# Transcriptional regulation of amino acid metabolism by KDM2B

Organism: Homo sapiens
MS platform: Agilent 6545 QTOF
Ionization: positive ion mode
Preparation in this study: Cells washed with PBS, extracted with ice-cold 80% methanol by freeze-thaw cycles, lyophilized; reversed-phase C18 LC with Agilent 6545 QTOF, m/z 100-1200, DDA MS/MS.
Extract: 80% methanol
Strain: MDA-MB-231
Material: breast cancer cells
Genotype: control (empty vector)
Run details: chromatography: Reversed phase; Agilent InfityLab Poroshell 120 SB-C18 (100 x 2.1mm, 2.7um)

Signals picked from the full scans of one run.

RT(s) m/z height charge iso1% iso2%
776 859.5102 1.9e5 - - -
776 436.4327 1.8e5 - - -
777 113.0961 3.6e5 - - -
777 434.2738 4.0e5 2 42 -
777 223.1322 2.9e5 - - -
778 302.2315 2.8e5 - - -
778 163.1324 1.8e5 - - -
779 195.1140 4.7e5 - - -
779 114.0913 2.8e5 - - -
779 153.0906 1.6e5 - - -
779 328.2106 2.5e5 - - -
780 433.3300 3.4e5 - - -
781 229.1788 7.1e5 - - -
781 215.1636 5.0e5 - - -
781 219.1737 3.7e5 - - -
781 232.1902 3.4e5 - - -
781 260.2212 2.5e5 - - -
781 236.2003 2.0e5 - - -
781 247.1641 1.8e5 - - -
781 197.1644 9.0e5 - - -
781 320.2055 3.7e5 1 18 -
781 134.9962 3.5e5 - - -
781 318.2268 1.8e5 - - -
783 713.4487 4.3e5 2 68 -
783 475.9679 2.6e5 3 91 -
783 163.1114 2.3e5 - - -
784 273.2531 1.1e6 1 19 -
784 243.1949 4.8e5 - - -
784 193.1581 1.6e5 - - -
784 118.0862 7.4e5 - - -
784 305.2788 5.4e5 - - -
784 203.1062 2.2e5 - - -
785 257.2214 5.3e5 - - -
785 265.1421 1.8e5 - - -
786 270.2052 2.8e5 - - -
786 419.3145 1.6e6 1 29 -
786 706.4420 5.4e5 2 71 -
786 450.2693 5.3e5 - - -
786 399.1281 2.3e5 - - -
786 163.1323 1.9e5 - - -
788 526.2558 2.4e5 - - -
788 131.0101 1.6e5 - - -
789 414.2145 2.6e5 - - -
790 310.1634 4.0e5 - - -
790 182.9847 3.6e5 - - -
790 166.9845 2.7e5 - - -
790 616.4777 2.0e5 - - -
790 476.3670 1.9e5 - - -
790 150.0152 1.6e5 - - -
791 477.3780 1.7e6 1 31 -
791 773.4922 7.0e5 1 55 -
791 223.6192 4.1e5 - - -
791 361.2321 3.0e5 - - -
791 460.2123 2.9e5 - - -
791 824.6002 2.4e5 - - -
791 476.1829 2.4e5 - - -
791 227.2109 1.6e5 - - -
791 407.3005 1.3e6 - - -
791 826.5786 7.3e5 1 48 -
791 435.3314 7.2e5 - - -
791 291.1912 5.6e5 - - -
791 1171.8187 3.2e5 1 96 -
791 520.2278 2.6e5 - - -
791 503.2008 1.9e5 - - -
792 475.3638 6.4e5 - - -
792 437.3102 4.6e5 - - -
792 230.2109 3.3e5 - - -
793 271.1897 4.8e5 - - -
793 257.1740 3.3e5 - - -
793 315.2638 2.1e5 - - -
794 302.2315 3.1e5 - - -
794 253.1791 1.9e5 - - -
794 243.1949 1.9e5 - - -
794 246.2058 1.7e5 - - -
794 274.2005 1.7e5 - - -
794 139.1113 1.6e5 - - -
795 177.1269 5.2e5 - - -
795 135.0801 3.5e5 - - -
795 251.7325 2.4e5 - - -
795 304.2108 1.8e5 - - -
796 219.1584 5.6e5 - - -
797 236.1848 3.6e5 - - -
797 230.1741 2.6e5 - - -
797 111.0804 2.2e5 - - -
797 335.0902 8.7e5 1 20 -
797 195.1373 4.5e5 1 11 -
797 167.1426 2.6e5 - - -
797 227.1634 1.9e5 - - -
798 841.4793 5.3e5 1 46 38
798 194.1169 3.2e5 - - -
798 213.1480 2.6e5 - - -
798 309.1796 2.2e5 - - -
798 89.0793 1.8e5 - - -
798 442.3362 1.7e5 - - -
799 248.1848 1.4e6 1 10 -
799 259.1900 1.2e6 1 15 4
799 231.1584 7.7e5 - - -
799 245.1743 5.9e5 - - -
799 217.1430 5.4e5 - - -
799 314.3045 3.1e5 1 22 -
